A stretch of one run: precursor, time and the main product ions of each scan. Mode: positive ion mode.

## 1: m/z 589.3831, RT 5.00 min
(401.2173, 100); (571.3108, 91); (227.1281, 60); (553.3016, 55); (383.2048, 54);
(415.2327, 51); (213.1133, 31); (402.2217, 25); (397.2202, 20); (572.3116, 20);
(554.3028, 19); (535.2898, 18); (228.1294, 17); (125.0958, 15); (416.2365, 15);
(573.3174, 11); (107.0879, 11); (157.0838, 8)

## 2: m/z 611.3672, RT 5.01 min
(267.1561, 100); (197.1176, 76); (371.2265, 76); (125.0937, 74); (285.1240, 67);
(227.1298, 63); (423.2062, 61); (327.1839, 59); (119.0886, 57); (279.1564, 54);
(337.1057, 54); (365.1480, 52); (449.7113, 52); (573.3021, 52); (217.0739, 48);
(376.2207, 48); (531.3311, 48); (153.1005, 44)

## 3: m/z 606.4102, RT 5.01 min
(401.2166, 100); (571.3057, 80); (553.2999, 65); (227.1280, 53); (415.2303, 39);
(402.2210, 35); (365.1349, 33); (554.3002, 28); (397.2245, 25); (383.2057, 24);
(125.0955, 19); (107.0851, 19); (572.3160, 17); (416.2393, 17); (261.1181, 16);
(213.1119, 16); (603.3301, 15); (171.1012, 15)

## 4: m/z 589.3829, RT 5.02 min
(401.2160, 100); (415.2319, 56); (553.3009, 45); (571.3092, 37); (227.1269, 33);
(383.2058, 32); (572.3156, 28); (402.2229, 24); (213.1126, 23); (397.2214, 18);
(535.2902, 16); (125.0975, 14); (554.3008, 14); (416.2333, 13); (399.2348, 12);
(153.0921, 11); (214.1133, 11); (573.3142, 10)

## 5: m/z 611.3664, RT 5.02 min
(609.3055, 100); (597.3698, 57); (267.1473, 48); (145.1020, 46); (609.3429, 46);
(295.1616, 45); (337.0993, 43); (322.2805, 42); (365.6931, 42); (225.0133, 40);
(242.0985, 40); (133.1060, 38); (207.1000, 38); (369.1992, 38); (125.0965, 37);
(213.1085, 37); (225.0819, 37); (229.1387, 37)

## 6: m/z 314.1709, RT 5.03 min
(149.0599, 100); (105.0334, 29); (227.0556, 11); (150.0602, 10); (297.2420, 8);
(151.0661, 7); (121.0690, 7); (295.2255, 7); (225.1028, 6); (95.0838, 6);
(135.1253, 6); (210.0719, 6); (244.0793, 5); (279.2394, 5); (287.1724, 5);
(147.9805, 5); (149.0131, 5); (243.0429, 5)

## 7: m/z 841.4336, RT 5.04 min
(92.0549, 100); (279.1774, 95); (481.2181, 85); (653.3187, 71); (839.5071, 71);
(809.4817, 68); (183.0824, 66); (194.0787, 66); (149.1037, 63); (231.1362, 63);
(353.2036, 63); (379.1968, 63); (601.2561, 63); (661.2828, 63); (177.0849, 61);
(197.1346, 61); (369.2492, 61); (449.2819, 61)

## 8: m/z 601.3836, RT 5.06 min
(583.3109, 100); (365.1346, 47); (227.1295, 42); (413.2186, 38); (397.2261, 37);
(584.3129, 24); (366.1366, 19); (415.2240, 19); (261.1059, 17); (416.2354, 15);
(414.2179, 14); (507.2307, 12); (125.0958, 11); (377.2269, 11); (585.3196, 11);
(599.3167, 11); (545.3922, 10); (117.0903, 10)

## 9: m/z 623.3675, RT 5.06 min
(621.3892, 100); (209.0778, 93); (621.3560, 47); (434.0899, 45); (145.1046, 43);
(620.3234, 38); (273.1109, 36); (467.2184, 36); (446.2403, 35); (604.7499, 35);
(337.1011, 34); (153.0982, 32); (514.2490, 32); (212.9839, 31); (213.1145, 31);
(337.1974, 31); (211.0978, 30); (233.0801, 30)

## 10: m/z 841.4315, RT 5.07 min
(279.1707, 100); (421.1937, 62); (401.2174, 58); (541.2450, 57); (482.2342, 56);
(293.1942, 53); (481.2182, 51); (153.0884, 47); (181.0972, 47); (601.2608, 47);
(129.0712, 46); (221.1367, 46); (661.2881, 46); (131.0842, 39); (222.1397, 39);
(362.2055, 39); (839.4914, 37); (193.1017, 34)

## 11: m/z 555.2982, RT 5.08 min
(117.0704, 100); (245.1360, 72); (523.3620, 71); (495.2167, 70); (521.3500, 60);
(227.1339, 47); (539.3543, 47); (538.3478, 44); (91.0525, 42); (233.0726, 42);
(293.2080, 38); (145.0996, 37); (457.2823, 36); (513.1407, 35); (553.3304, 34);
(261.1101, 33); (132.1080, 32); (315.1503, 32)

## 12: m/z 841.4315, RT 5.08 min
(229.1262, 100); (222.1389, 81); (131.0833, 75); (221.1306, 73); (541.2410, 69);
(481.2154, 67); (601.2681, 67); (421.1971, 65); (165.0702, 63); (506.6088, 63);
(783.8268, 63); (151.1171, 60); (516.0363, 60); (167.0848, 58); (227.0521, 58);
(245.0683, 58); (373.2218, 58); (123.0823, 56)

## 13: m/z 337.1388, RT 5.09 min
(335.2208, 100); (335.1897, 55); (277.1376, 30); (161.0614, 28); (132.9709, 27);
(183.1095, 26); (226.1035, 26); (241.1068, 26); (251.1027, 26); (317.0662, 26);
(318.2604, 26); (249.1688, 24); (104.0648, 23); (105.0325, 23); (117.0581, 23);
(209.1080, 23); (264.1082, 23); (104.9999, 22)

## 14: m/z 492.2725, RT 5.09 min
(163.0752, 100); (149.0242, 39); (105.0315, 27); (165.0884, 20); (489.3147, 14);
(149.0607, 13); (230.1332, 12); (179.0057, 12); (275.1685, 12); (288.1675, 12);
(253.0851, 11); (162.1761, 10); (389.1554, 10); (483.7505, 10); (117.0688, 10);
(268.2341, 10); (298.1137, 10); (376.1775, 10)

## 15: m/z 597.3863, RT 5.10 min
(595.3471, 100); (559.3565, 15); (397.2188, 12); (337.1164, 12); (391.2134, 12);
(389.2401, 12); (171.0990, 10); (147.1137, 9); (409.2174, 9); (248.1030, 9);
(230.0941, 8); (374.2828, 8); (437.2173, 8); (439.2169, 8); (541.3332, 8);
(97.1134, 8); (241.0791, 8); (274.1932, 8)

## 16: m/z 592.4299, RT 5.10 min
(557.3326, 100); (387.2378, 93); (227.1285, 56); (369.2268, 55); (415.2323, 53);
(245.1368, 44); (558.3347, 38); (125.0948, 31); (539.3228, 30); (540.3280, 28);
(576.3492, 22); (416.2338, 21); (153.0880, 20); (189.1116, 19); (575.3438, 18);
(455.2669, 18); (388.2404, 17); (370.2317, 17)

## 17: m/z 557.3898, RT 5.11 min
(555.2407, 100); (555.3546, 22); (228.1282, 20); (227.1293, 18); (101.0608, 15);
(540.3313, 13); (293.2081, 13); (245.1383, 12); (521.3364, 12); (523.3729, 12);
(537.3467, 11); (495.2237, 10); (538.3471, 10); (399.2351, 10); (403.7305, 10);
(541.3649, 10); (375.2258, 10); (485.3480, 10)

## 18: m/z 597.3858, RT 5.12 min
(595.3482, 100); (227.1296, 24); (363.2075, 22); (335.1780, 17); (559.3353, 16);
(337.1987, 15); (365.1362, 15); (389.2332, 14); (529.3975, 14); (581.3247, 14);
(258.1039, 13); (583.8516, 12); (126.0994, 11); (237.0765, 11); (258.1933, 11);
(355.1650, 11); (579.3282, 11); (167.0815, 11)

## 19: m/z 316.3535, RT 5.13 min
(149.0595, 100); (300.2875, 31); (150.0617, 23); (105.0346, 22); (279.2370, 15);
(282.2767, 12); (283.2830, 11); (106.0886, 10); (137.1319, 8); (131.0853, 8);
(314.3208, 7); (301.2936, 7); (116.0643, 7); (261.2228, 6); (95.0858, 6);
(171.0365, 6); (88.0740, 6); (242.1823, 5)

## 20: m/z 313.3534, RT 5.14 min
(149.0601, 100); (105.0326, 20); (268.2641, 12); (295.2261, 10); (95.0838, 8);
(279.2314, 7); (137.1272, 6); (195.1389, 6); (279.1268, 5); (131.0861, 5);
(197.0145, 5); (261.2197, 5); (107.0807, 5); (109.0993, 5); (144.0956, 5);
(151.1071, 5); (226.1062, 5); (230.0998, 5)

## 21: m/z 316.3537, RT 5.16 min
(149.0585, 100); (105.0352, 29); (314.3250, 22); (269.2682, 17); (150.0619, 12);
(210.1902, 8); (273.2291, 8); (139.0031, 7); (163.0793, 7); (224.0511, 7);
(238.2533, 7); (259.1332, 7); (121.1041, 7); (151.0660, 7); (238.1950, 7);
(302.0430, 7); (181.1158, 7); (181.1533, 7)

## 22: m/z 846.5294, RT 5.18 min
(415.2116, 100); (437.1936, 77); (119.0859, 54); (416.2144, 31); (432.2364, 25);
(135.0805, 18); (438.1948, 12); (433.2405, 12); (120.0883, 6); (281.1387, 6);
(107.0851, 4); (432.2967, 4); (417.2119, 4); (129.0542, 3); (434.2399, 3);
(435.2492, 3); (434.6796, 3); (843.3510, 2)

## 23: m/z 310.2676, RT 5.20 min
(165.1239, 100); (153.0910, 86); (291.1916, 86); (268.2637, 79); (202.0586, 69);
(131.0886, 59); (137.0924, 59); (126.0950, 57); (128.0650, 57); (209.1454, 57);
(269.0685, 57); (111.0791, 55); (161.1322, 55); (191.1292, 55); (95.0820, 52);
(117.0754, 52); (151.1024, 52); (167.0687, 52)

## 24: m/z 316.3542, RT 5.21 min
(149.0598, 100); (105.0329, 18); (150.0646, 9); (106.0877, 7); (189.1155, 7);
(171.1059, 6); (239.1628, 5); (261.2212, 5); (221.1178, 4); (282.2181, 4);
(308.7769, 4); (183.1124, 3); (102.0928, 3); (191.1128, 3); (274.1701, 3);
(308.1553, 3); (163.0711, 3); (109.1021, 3)

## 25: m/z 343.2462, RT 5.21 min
(163.0754, 100); (105.0330, 59); (308.2924, 15); (106.0379, 12); (164.0802, 11);
(309.3028, 9); (329.6755, 8); (325.1921, 8); (263.0870, 7); (121.0627, 6);
(204.1411, 6); (240.1046, 6); (251.1247, 6); (201.1242, 6); (229.1360, 6);
(93.0688, 6); (143.0666, 6); (289.1844, 6)

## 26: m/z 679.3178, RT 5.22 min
(365.1346, 100); (337.1071, 43); (338.1102, 35); (366.1384, 33); (677.3013, 10);
(249.1469, 9); (121.1042, 9); (661.4365, 7); (484.7787, 7); (470.3544, 7);
(676.3943, 7); (251.1185, 7); (311.1943, 7); (446.0978, 7); (191.0358, 6);
(232.0767, 6); (677.3946, 6); (195.1467, 6)

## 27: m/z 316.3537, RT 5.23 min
(149.0599, 100); (105.0349, 17); (281.2122, 12); (150.0618, 11); (163.0721, 11);
(106.0871, 6); (121.0984, 6); (221.1176, 5); (245.2176, 5); (308.0783, 5);
(177.0884, 5); (201.1534, 5); (279.2291, 5); (297.2011, 5); (135.1241, 4);
(219.1325, 4); (272.1163, 4); (298.1375, 4)

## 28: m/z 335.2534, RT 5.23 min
(149.0592, 100); (150.0671, 93); (329.8485, 64); (151.0715, 61); (216.0940, 61);
(308.1447, 61); (333.1630, 61); (320.2353, 59); (255.0942, 57); (316.2240, 57);
(123.0261, 52); (105.0344, 50); (146.9882, 50); (298.3161, 50); (315.2243, 50);
(321.2038, 50); (221.1079, 48); (301.1765, 48)

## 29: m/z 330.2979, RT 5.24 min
(149.0590, 100); (279.2271, 14); (105.0346, 13); (195.1375, 11); (150.0627, 9);
(277.2213, 8); (163.1105, 7); (295.1857, 7); (163.1446, 7); (295.2221, 7);
(261.2222, 7); (149.1001, 5); (159.1176, 5); (211.1242, 5); (294.1721, 5);
(176.9897, 5); (187.1481, 5); (270.2435, 5)

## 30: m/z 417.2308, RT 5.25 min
(119.0829, 100); (415.2108, 81); (120.0868, 75); (134.0713, 58); (260.1875, 54);
(149.0537, 52); (235.9819, 50); (320.1643, 50); (289.1505, 48); (250.1175, 46);
(385.2237, 44); (380.1598, 42); (399.0739, 42); (105.0325, 40); (109.0683, 40);
(147.0795, 40); (237.1470, 40); (401.2972, 40)

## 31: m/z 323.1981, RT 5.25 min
(321.1086, 100); (321.2030, 33); (151.0740, 7); (189.0979, 6); (287.9617, 6);
(281.1069, 5); (205.0938, 5); (150.0460, 5); (220.1226, 5); (257.2518, 5);
(295.0800, 5); (303.3023, 5); (177.0850, 4); (320.2675, 4); (137.1156, 4);
(179.1414, 4); (184.0766, 4); (189.1280, 4)

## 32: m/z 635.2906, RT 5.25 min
(321.1087, 100); (337.1029, 34); (633.3646, 18); (559.2711, 17); (322.2098, 14);
(261.1087, 12); (293.2046, 11); (320.1892, 9); (321.2053, 9); (322.1119, 9);
(325.2000, 9); (379.1293, 8); (337.1557, 7); (443.2049, 7); (516.3298, 7);
(206.1144, 7); (325.1605, 7); (407.2466, 7)

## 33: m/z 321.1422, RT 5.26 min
(159.1152, 100); (121.1196, 60); (282.2682, 60); (135.0885, 58); (233.0804, 53);
(284.1654, 53); (137.0598, 51); (253.1136, 51); (151.0756, 49); (156.1143, 49);
(261.1088, 49); (157.0821, 47); (199.0712, 47); (203.1425, 47); (251.1595, 47);
(285.2053, 47); (292.2047, 47); (305.1730, 47)

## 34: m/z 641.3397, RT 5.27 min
(105.0705, 100); (199.1534, 74); (329.1667, 74); (337.1111, 72); (157.0988, 68);
(227.0492, 66); (607.3936, 66); (439.2336, 62); (123.0770, 60); (473.2219, 58);
(639.3692, 58); (217.1564, 56); (430.2671, 54); (207.1075, 52); (211.0705, 52);
(467.3238, 52); (95.0839, 50); (157.0796, 50)

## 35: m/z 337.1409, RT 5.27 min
(335.2203, 100); (265.1400, 36); (190.0534, 26); (163.0712, 25); (193.1245, 25);
(250.0736, 25); (330.6654, 25); (236.1653, 24); (223.1387, 24); (179.1447, 23);
(217.9981, 23); (233.1562, 23); (236.0153, 23); (241.1069, 23); (245.0685, 23);
(249.0936, 22); (286.1428, 22); (321.1898, 22)

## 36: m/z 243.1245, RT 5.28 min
(207.1743, 100); (225.1835, 76); (226.1816, 67); (224.9539, 56); (108.0925, 52);
(235.0909, 52); (133.1039, 50); (96.0888, 48); (105.0366, 48); (200.0879, 48);
(210.0289, 48); (95.0839, 46); (99.0839, 46); (109.1012, 46); (127.0500, 46);
(137.0993, 46); (169.0601, 46); (189.1605, 46)

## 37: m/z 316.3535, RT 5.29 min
(149.0594, 100); (255.2316, 41); (105.0332, 37); (106.0881, 12); (150.0606, 9);
(298.3122, 6); (249.0715, 5); (119.0519, 4); (208.1172, 4); (217.1915, 4);
(290.2434, 4); (296.2936, 4); (150.1312, 4); (283.1406, 4); (284.1585, 4);
(284.2121, 4); (293.2318, 4); (313.7682, 4)

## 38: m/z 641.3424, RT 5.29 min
(639.3820, 100); (227.1284, 98); (143.0863, 84); (117.0683, 75); (638.3097, 69);
(95.0848, 65); (161.0956, 62); (129.0728, 60); (269.2771, 58); (639.3062, 55);
(475.2349, 51); (580.3786, 51); (507.3294, 49); (639.2507, 49); (326.0897, 47);
(249.1092, 45); (130.0933, 44); (285.2420, 44)

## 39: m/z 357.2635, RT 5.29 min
(163.0758, 100); (105.0343, 18); (151.1131, 11); (102.0526, 7); (159.0793, 7);
(175.1043, 7); (205.1194, 7); (145.1046, 7); (187.0176, 7); (277.1806, 7);
(327.7109, 6); (157.0870, 6); (171.1165, 6); (173.1177, 6); (226.1064, 6);
(277.2203, 6); (303.1902, 6); (155.1097, 6)

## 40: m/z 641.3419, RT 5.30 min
(97.0305, 100); (199.1468, 81); (227.1309, 73); (623.4055, 73); (170.1069, 65);
(250.1372, 60); (638.3111, 60); (331.1952, 58); (581.2590, 58); (433.2288, 56);
(301.1732, 54); (422.1400, 54); (624.9075, 52); (129.0665, 50); (158.1153, 50);
(200.1553, 50); (461.2874, 50); (623.3329, 50)

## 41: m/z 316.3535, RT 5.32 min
(149.0597, 100); (105.0327, 16); (150.0627, 7); (255.2307, 6); (109.0994, 5);
(155.1059, 4); (125.0945, 3); (279.2267, 3); (151.1439, 3); (155.1345, 3);
(229.0818, 3); (158.1078, 3); (284.1451, 3); (148.9982, 3); (163.1142, 3);
(207.1689, 3); (237.1041, 3); (306.1239, 3)

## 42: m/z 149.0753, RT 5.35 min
(105.0333, 100); (106.0358, 12); (105.0610, 4); (130.9701, 4); (106.9935, 4);
(131.0862, 4)

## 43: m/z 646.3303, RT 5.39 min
(337.1053, 100); (149.0597, 79); (315.1235, 27); (105.0334, 14); (150.0623, 7);
(332.1490, 6); (316.1264, 5)

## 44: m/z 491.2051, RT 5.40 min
(334.0965, 100); (149.0603, 18); (475.1054, 15); (105.0336, 13); (335.0979, 12);
(371.0808, 4); (336.0931, 4); (285.0652, 4); (267.0517, 4); (476.1103, 4);
(150.0633, 3); (372.0843, 3); (249.0401, 3); (345.0654, 2); (215.0248, 2)

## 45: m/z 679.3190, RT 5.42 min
(365.1358, 100); (337.1029, 43); (366.1374, 42); (338.1095, 20); (677.3833, 7);
(367.1429, 6); (368.1432, 5); (160.9882, 5); (337.1537, 4); (367.2120, 4);
(657.4315, 4); (677.3336, 4); (365.2316, 4); (213.1233, 4); (245.1574, 4);
(217.1211, 3); (442.2134, 3); (522.7875, 3)

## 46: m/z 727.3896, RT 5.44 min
(411.2362, 100); (337.1042, 57); (123.0768, 45); (91.0600, 41); (155.0886, 41);
(169.0971, 41); (607.2780, 39); (412.2379, 36); (668.2932, 36); (143.0855, 35);
(399.2326, 35); (440.2546, 35); (646.3196, 34); (187.0773, 30); (367.1833, 29);
(412.6999, 29); (631.0753, 29); (149.0922, 28)

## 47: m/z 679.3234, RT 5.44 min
(365.1361, 100); (337.1060, 41); (366.1393, 24); (338.1086, 12); (675.3634, 5);
(367.2348, 4); (677.3788, 4); (123.0482, 4); (143.0855, 3); (491.3152, 3);
(173.1020, 3); (225.0761, 3); (367.1439, 3); (645.3950, 3); (677.4272, 3);
(93.0745, 3); (161.0639, 3); (460.0497, 3)

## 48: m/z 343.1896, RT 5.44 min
(163.0749, 100); (105.0331, 45); (164.0790, 20); (165.0806, 7); (91.0562, 4);
(226.1422, 4); (232.2189, 4); (305.0776, 4); (320.1783, 4); (112.9898, 4);
(123.1121, 4); (145.1045, 4); (183.1228, 4); (288.1707, 4); (109.0993, 4);
(165.1620, 4); (166.0575, 4); (167.0351, 4)

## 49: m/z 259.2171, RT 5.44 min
(135.0768, 100); (171.0969, 83); (189.1100, 79); (163.0745, 69); (125.0971, 60);
(158.0578, 54); (164.0810, 54); (187.1208, 54); (133.0832, 52); (121.0997, 50);
(143.1212, 50); (120.9554, 48); (129.0658, 48); (199.0963, 48); (165.0829, 46);
(99.0822, 42); (143.1026, 42); (145.1117, 42)

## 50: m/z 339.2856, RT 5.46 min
(337.1047, 100); (163.0740, 4); (210.1182, 2); (337.1588, 2)

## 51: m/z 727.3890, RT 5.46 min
(411.2382, 100); (285.1882, 93); (131.0812, 90); (133.1015, 86); (724.3618, 86);
(225.1645, 83); (413.2357, 81); (427.2106, 81); (569.2910, 76); (119.0815, 69);
(216.1086, 64); (309.2555, 64); (583.3182, 64); (628.6802, 64); (723.5151, 64);
(156.0868, 62); (175.1483, 62); (226.1721, 62)

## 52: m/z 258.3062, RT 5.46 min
(164.0797, 100); (171.1048, 90); (240.2704, 87); (105.0365, 82); (172.1042, 82);
(163.0757, 80); (189.0869, 77); (126.0971, 64); (197.1917, 64); (246.9205, 64);
(133.0992, 62); (155.0824, 62); (219.2060, 59); (116.9978, 56); (121.1019, 56);
(204.0671, 56); (213.1813, 56); (225.1415, 56)

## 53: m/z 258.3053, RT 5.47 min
(163.0736, 100); (231.1749, 31); (139.1133, 26); (125.0989, 24); (133.1016, 23);
(256.0955, 23); (189.1197, 22); (239.1258, 21); (240.2643, 21); (123.0813, 20);
(164.0751, 20); (215.1073, 20); (223.1772, 20); (225.1921, 16)

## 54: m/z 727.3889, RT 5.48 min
(171.1197, 100); (141.0688, 93); (155.0860, 91); (337.1048, 82); (227.1329, 80);
(693.3957, 78); (183.1175, 73); (725.4384, 71); (407.0568, 64); (265.1639, 62);
(356.1939, 62); (411.0336, 62); (474.2602, 62); (105.0732, 60); (225.1757, 60);
(439.2499, 60); (510.3116, 58); (151.0755, 56)

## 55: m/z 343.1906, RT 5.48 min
(163.0757, 100); (105.0333, 49); (164.0793, 20); (224.0989, 10); (179.0030, 9);
(272.2278, 7); (305.2525, 6); (145.0255, 5); (183.0690, 5); (194.1258, 5);
(236.1254, 5); (105.0712, 5); (107.0470, 5); (160.9781, 5); (163.1091, 5);
(217.1609, 5); (248.1091, 5); (325.2178, 5)

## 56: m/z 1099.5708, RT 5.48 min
(919.3947, 100); (679.3062, 54); (1095.5154, 54); (207.1140, 53); (799.3519, 53);
(244.1199, 47); (183.1148, 46); (739.3336, 46); (979.4304, 46); (193.1050, 45);
(219.1154, 45); (417.2428, 45); (1096.4966, 45); (119.0866, 44); (638.3885, 38);
(429.2281, 36); (559.2612, 36); (169.0937, 35)

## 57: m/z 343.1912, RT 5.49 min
(163.0752, 100); (105.0334, 36); (164.0792, 12); (271.2233, 7); (135.1162, 6);
(297.2938, 6); (157.0995, 5); (177.1247, 5); (106.0376, 5); (133.0993, 5);
(155.1048, 5); (162.0444, 5); (167.1508, 5); (307.2276, 5); (120.0889, 5);
(211.0646, 5); (253.2131, 5); (271.1563, 5)

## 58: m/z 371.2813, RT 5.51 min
(127.1121, 100); (171.1011, 69); (125.0963, 49); (189.1125, 48); (227.1277, 47);
(97.1010, 26); (143.1051, 14); (107.0839, 13); (163.0761, 13); (351.7017, 13);
(353.1872, 12); (91.0555, 11); (149.0588, 11); (221.1608, 9); (292.1093, 9);
(252.1117, 9); (115.0565, 9); (228.1306, 9)

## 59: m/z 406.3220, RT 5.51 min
(371.2437, 100); (227.1283, 57); (201.1480, 41); (245.1411, 19); (372.2457, 19);
(246.1379, 13); (127.1088, 12); (189.1115, 12); (171.1008, 11); (228.1255, 10);
(400.2200, 10); (202.1432, 8); (242.1080, 8); (404.2377, 8); (236.1865, 7);
(87.0118, 7); (205.1193, 7); (291.1383, 7)

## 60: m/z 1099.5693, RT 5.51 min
(919.4061, 100); (859.3596, 88); (739.3116, 84); (418.2397, 82); (739.3489, 78);
(478.2630, 70); (117.0688, 68); (799.3466, 68); (1097.5184, 65); (680.3099, 57);
(357.2242, 53); (193.1041, 50); (339.1901, 50); (210.1355, 49); (560.2640, 49);
(155.0849, 46); (256.1114, 45); (979.4321, 45)

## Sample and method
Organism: Homo sapiens
Instrument: maXis
Preparation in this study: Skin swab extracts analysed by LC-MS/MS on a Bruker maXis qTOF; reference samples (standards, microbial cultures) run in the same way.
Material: skin swab
Study: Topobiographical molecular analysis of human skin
